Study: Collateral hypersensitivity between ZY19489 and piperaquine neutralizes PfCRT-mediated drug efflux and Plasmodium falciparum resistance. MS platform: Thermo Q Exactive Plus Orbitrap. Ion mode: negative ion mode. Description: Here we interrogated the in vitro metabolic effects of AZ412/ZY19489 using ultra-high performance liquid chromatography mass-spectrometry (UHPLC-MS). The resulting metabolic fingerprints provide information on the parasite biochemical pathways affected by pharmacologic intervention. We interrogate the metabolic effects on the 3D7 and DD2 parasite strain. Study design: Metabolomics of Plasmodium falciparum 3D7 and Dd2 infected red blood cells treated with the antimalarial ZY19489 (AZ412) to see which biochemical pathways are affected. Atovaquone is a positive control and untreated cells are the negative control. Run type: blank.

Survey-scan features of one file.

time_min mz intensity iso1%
19.47 319.204 5.1e4 -
19.48 302.190 3.5e5 23
19.48 403.190 1.6e5 -
19.48 302.235 1.6e5 -
19.48 379.225 7.6e4 -
19.48 452.387 6.1e4 -
19.48 485.234 5.9e4 -
19.48 351.207 5.7e4 -
19.48 403.298 5.4e4 -
19.48 376.215 4.8e4 -
19.48 398.275 4.7e4 -
19.49 483.382 1.2e5 -
19.49 411.324 6.0e4 -
19.49 500.408 5.9e4 -
19.49 443.314 5.5e4 -
19.49 271.212 5.4e4 -
19.50 322.186 4.4e5 -
19.50 395.329 2.8e5 24
19.50 250.146 2.5e5 -
19.50 333.202 1.9e5 -
19.50 363.230 1.9e5 -
19.50 364.215 1.8e5 -
19.50 320.209 1.6e5 -
19.50 317.225 1.4e5 -
19.50 420.223 1.2e5 -
19.50 332.206 9.7e4 -
19.50 369.313 7.8e4 -
19.50 278.213 6.9e4 -
19.50 330.209 6.6e4 -
19.50 630.367 6.4e4 -
19.50 267.209 6.2e4 -
19.50 499.377 5.8e4 -
19.50 466.330 5.8e4 -
19.50 419.227 5.7e4 -
19.50 289.195 5.3e4 -
19.50 276.055 4.9e4 -
19.51 480.346 3.4e5 28
19.51 414.307 2.8e5 -
19.51 301.206 2.7e5 -
19.51 321.190 2.2e5 -
19.51 322.204 1.6e5 -
19.51 294.220 1.5e5 -
19.51 350.283 1.2e5 -
19.51 382.225 1.1e5 -
19.51 482.398 9.3e4 -
19.51 440.359 8.9e4 -
19.51 324.196 8.1e4 -
19.51 466.367 7.0e4 -
19.51 298.240 6.0e4 -
19.51 388.234 5.8e4 -
19.51 322.217 5.7e4 -
19.51 404.264 5.4e4 -
19.51 288.219 3.3e5 -
19.51 317.201 1.3e5 -
19.51 336.196 1.2e5 -
19.51 356.201 1.1e5 -
19.51 309.172 6.1e4 -
19.51 410.348 5.8e4 -
19.51 375.251 5.5e4 -
19.52 406.244 1.1e5 -
19.52 303.203 8.1e4 -
19.52 740.513 7.9e4 -
19.52 307.204 6.2e4 -
19.53 592.544 2.5e5 37
19.53 336.219 2.1e5 -
19.53 593.528 1.3e5 -
19.53 633.498 1.3e5 -
19.53 663.472 1.2e5 -
19.53 545.285 1.2e5 -
19.53 349.214 8.8e4 -
19.53 637.456 8.6e4 -
19.53 326.370 8.1e4 -
19.53 393.272 7.0e4 -
19.53 627.534 6.4e4 -
19.53 509.397 5.8e4 -
19.54 432.332 3.9e5 27
19.54 650.477 3.4e5 41
19.54 408.311 3.1e5 22
19.54 449.265 2.8e5 27
19.54 501.278 2.6e5 24
19.54 500.282 2.2e5 -
19.54 647.539 2.0e5 42
19.54 431.336 2.0e5 -
19.54 609.523 1.5e5 41
19.54 583.507 1.1e5 -
19.54 625.518 1.1e5 -
19.54 607.508 7.7e4 -
19.54 680.597 7.7e4 -
19.54 372.313 7.7e4 -
19.54 526.497 7.5e4 -
19.54 364.282 6.9e4 -
19.54 656.488 6.8e4 -
19.54 709.515 5.8e4 -
19.54 664.456 5.7e4 -
19.55 362.285 2.3e5 -
19.55 576.404 1.9e5 -
19.55 723.567 1.8e5 39
19.55 721.551 1.5e5 45
19.55 716.537 1.2e5 -
19.55 694.576 1.1e5 -
